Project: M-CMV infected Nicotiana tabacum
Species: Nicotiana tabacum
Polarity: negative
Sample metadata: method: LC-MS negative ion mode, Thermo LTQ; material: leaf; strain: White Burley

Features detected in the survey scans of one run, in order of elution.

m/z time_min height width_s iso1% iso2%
191.0 0.55 6.4e5 2 6 -
173.0 0.56 3.0e4 2 7 -
391.1 0.56 9.6e3 2 - -
409.1 0.57 7.1e3 3 13 -
102.5 0.58 4.7e3 4 - -
132.9 0.59 4.0e6 3 4 -
194.8 0.59 1.7e5 2 3 10
230.8 0.59 9.2e4 2 - -
115.1 0.59 8.0e4 3 - -
266.8 0.59 7.8e4 3 - -
117.1 0.59 6.7e4 3 - -
274.1 0.59 3.4e4 3 - -
288.9 0.59 2.8e4 3 - -
259.1 0.59 1.8e4 3 - -
95.1 0.59 1.8e4 5 - -
393.0 0.59 7.4e3 2 - -
203.0 0.59 5.4e3 3 - -
275.0 0.60 1.4e5 3 9 20
145.0 0.60 5.4e4 3 - -
357.0 0.60 1.4e4 3 - -
305.0 0.60 6.9e3 3 - -
103.1 0.61 3.3e4 3 - -
307.0 0.61 1.5e4 3 - -
351.1 0.61 1.4e4 3 - -
266.2 0.61 1.3e4 3 - -
333.0 0.61 1.3e4 4 25 -
207.0 0.61 7.4e3 3 - -
146.0 0.61 2.9e5 2 13 1
132.1 0.61 2.0e5 1 - -
244.0 0.61 1.3e4 2 - -
391.1 0.61 6.8e3 3 - -
427.2 0.61 5.0e3 1 - -
191.0 0.62 6.5e5 2 7 2
96.9 0.62 4.2e5 2 3 -
135.0 0.62 4.0e5 2 12 3
209.0 0.62 1.6e5 2 - -
99.0 0.62 1.3e5 2 2 -
81.0 0.62 4.2e4 2 - -
105.1 0.62 2.9e4 2 - -
83.0 0.62 1.4e4 2 - -
181.9 0.62 1.4e4 2 - -
400.8 0.62 1.3e4 3 - -
226.9 0.62 1.2e4 1 - -
129.1 0.62 1.1e4 2 - -
324.9 0.62 1.1e4 2 - -
267.9 0.62 1.0e4 4 - -
346.0 0.62 8.7e3 3 - -
347.0 0.62 8.5e3 2 - -
201.1 0.62 8.5e3 2 - -
270.9 0.62 8.4e3 1 - -
349.0 0.62 8.1e3 2 - -
253.0 0.62 7.4e3 3 - -
175.1 0.62 7.2e3 2 - -
229.0 0.62 6.8e3 2 - -
382.9 0.62 6.5e3 1 - -
167.9 0.62 5.9e3 2 - -
302.1 0.62 5.7e3 2 - -
269.0 0.62 5.5e3 2 - -
315.0 0.62 4.8e3 2 - -
303.0 0.62 4.8e3 3 - -
184.0 0.62 4.7e3 2 - -
335.1 0.62 4.7e3 3 - -
515.1 0.62 4.7e3 3 - -
254.0 0.63 1.4e4 2 - -
197.9 0.63 1.3e4 3 24 -
111.0 0.63 1.2e4 2 - -
170.9 0.63 8.9e3 2 - -
283.0 0.63 7.3e3 2 - -
220.1 0.63 6.9e3 2 - -
247.1 0.63 6.7e3 6 - -
309.0 0.63 5.8e3 5 - -
486.0 0.63 5.3e3 1 - -
113.0 0.63 5.1e3 1 - -
481.0 0.63 4.8e3 3 - -
272.0 0.63 4.8e3 2 - -
137.9 0.63 2.2e4 3 11 18
234.9 0.63 7.1e3 3 - -
310.9 0.63 6.5e3 3 - -
338.9 0.63 5.1e3 3 - -
125.1 0.64 1.4e5 3 3 2
210.0 0.64 4.0e4 2 22 20
131.0 0.64 3.7e4 3 - -
235.9 0.64 1.7e4 3 - -
236.9 0.64 1.7e4 2 - -
337.9 0.64 9.5e3 2 - -
438.8 0.64 9.1e3 3 39 -
336.8 0.64 8.9e3 2 - -
239.0 0.64 7.9e3 2 - -
226.0 0.64 6.9e3 5 - -
437.8 0.64 6.6e3 4 - -
292.1 0.64 5.5e3 5 - -
238.0 0.64 5.3e3 3 - -
440.8 0.64 4.7e3 3 - -
339.9 0.64 4.7e3 2 - -
162.9 0.65 4.1e5 2 3 10
263.8 0.65 6.0e4 2 16 25
566.7 0.65 2.0e4 2 31 -
565.6 0.65 1.4e4 2 - -
568.7 0.65 9.8e3 2 - -
770.6 0.65 6.8e3 2 43 -
504.8 0.65 6.6e3 2 25 -
741.6 0.65 5.7e3 3 52 -
640.7 0.65 5.4e3 2 55 -
805.6 0.65 4.9e3 3 82 -
162.0 0.66 1.7e5 2 - -
262.9 0.66 5.8e4 2 - -
262.0 0.66 4.9e4 2 - -
465.7 0.66 3.5e4 2 22 28
364.8 0.66 3.2e4 2 - -
363.7 0.66 2.7e4 2 - -
362.8 0.66 2.3e4 2 - -
464.6 0.66 2.2e4 2 - -
667.7 0.66 1.2e4 2 40 -
768.6 0.66 1.1e4 2 38 -
361.8 0.66 1.1e4 3 - -
502.8 0.66 1.1e4 3 37 -
108.0 0.66 1.1e4 3 - -
501.7 0.66 1.1e4 2 - -
366.9 0.66 1.0e4 3 - -
767.5 0.66 9.5e3 2 - -
603.7 0.66 9.2e3 3 41 -
666.6 0.66 8.7e3 3 - -
704.6 0.66 6.7e3 2 - -
602.6 0.66 6.4e3 3 - -
400.1 0.66 6.4e3 4 - -
130.1 0.66 6.2e3 3 - -
972.3 0.66 6.2e3 3 - -
703.6 0.66 5.9e3 3 - -
669.7 0.66 5.6e3 3 - -
706.7 0.66 5.6e3 2 - -
218.9 0.66 5.4e3 14 - -
299.9 0.66 5.4e3 3 - -
301.0 0.66 5.2e3 4 - -
970.5 0.66 5.2e3 2 - -
401.9 0.66 5.1e3 3 - -
906.3 0.66 4.8e3 3 - -
807.6 0.66 4.7e3 2 - -
124.0 0.66 2.5e5 4 - -
360.9 0.66 9.0e3 4 - -
249.1 0.67 1.9e5 3 8 4
287.0 0.67 1.5e4 2 30 13
246.0 0.67 7.5e3 3 - -
386.9 0.67 7.0e3 3 - -
245.0 0.67 6.8e3 3 - -
387.9 0.67 4.8e3 3 - -
191.0 0.68 1.3e5 2 9 -
97.0 0.68 8.2e4 5 - -
232.1 0.68 5.1e4 2 19 7
372.2 0.68 3.3e4 2 - -
248.1 0.68 2.8e4 2 - -
224.0 0.68 2.7e4 3 - -
286.0 0.68 2.6e4 3 - -
145.1 0.68 2.3e4 4 - -
410.1 0.68 1.8e4 2 - -
149.1 0.68 1.6e4 5 20 -
231.1 0.68 1.5e4 3 - -
118.1 0.68 1.3e4 3 - -
381.2 0.68 1.3e4 2 20 -
332.1 0.68 1.2e4 2 - -
129.1 0.68 9.1e3 12 - -
349.0 0.68 8.8e3 3 16 18
305.1 0.68 8.6e3 2 - -
636.1 0.68 7.7e3 3 - -
117.1 0.68 7.6e3 9 - -
449.0 0.68 6.8e3 3 - -
267.1 0.68 6.1e3 3 - -
409.0 0.68 5.7e3 2 - -
322.0 0.68 5.5e3 4 - -
635.1 0.68 5.4e3 2 - -
447.9 0.68 4.9e3 2 - -
370.1 0.68 4.7e3 3 - -
186.1 0.68 4.8e5 2 9 3
185.2 0.68 1.9e5 2 - -
373.1 0.68 8.3e4 2 28 9
222.1 0.68 5.4e4 2 - -
184.3 0.68 5.0e4 2 - -
411.1 0.68 3.0e4 2 22 -
99.0 0.68 2.7e4 5 - -
366.1 0.68 2.7e4 2 - -
167.2 0.68 2.1e4 3 - -
223.0 0.68 1.8e4 4 - -
89.1 0.68 1.7e4 24 - -
268.0 0.68 1.6e4 3 - -
105.1 0.68 1.4e4 3 - -
404.0 0.68 1.3e4 2 18 -
221.1 0.68 1.2e4 2 - -
168.2 0.68 1.2e4 2 17 26
119.0 0.68 1.1e4 19 - -
371.1 0.68 1.0e4 2 - -
341.1 0.68 9.5e3 4 - -
365.2 0.68 9.4e3 2 - -
166.2 0.68 9.4e3 3 - -
380.2 0.68 7.9e3 2 - -
285.0 0.68 7.7e3 3 - -
270.0 0.68 6.9e3 2 - -
148.2 0.68 6.8e3 4 - -
102.1 0.68 6.5e3 7 - -
92.1 0.68 6.3e3 24 - -
183.2 0.68 6.2e3 3 - -
104.1 0.68 5.7e3 3 - -
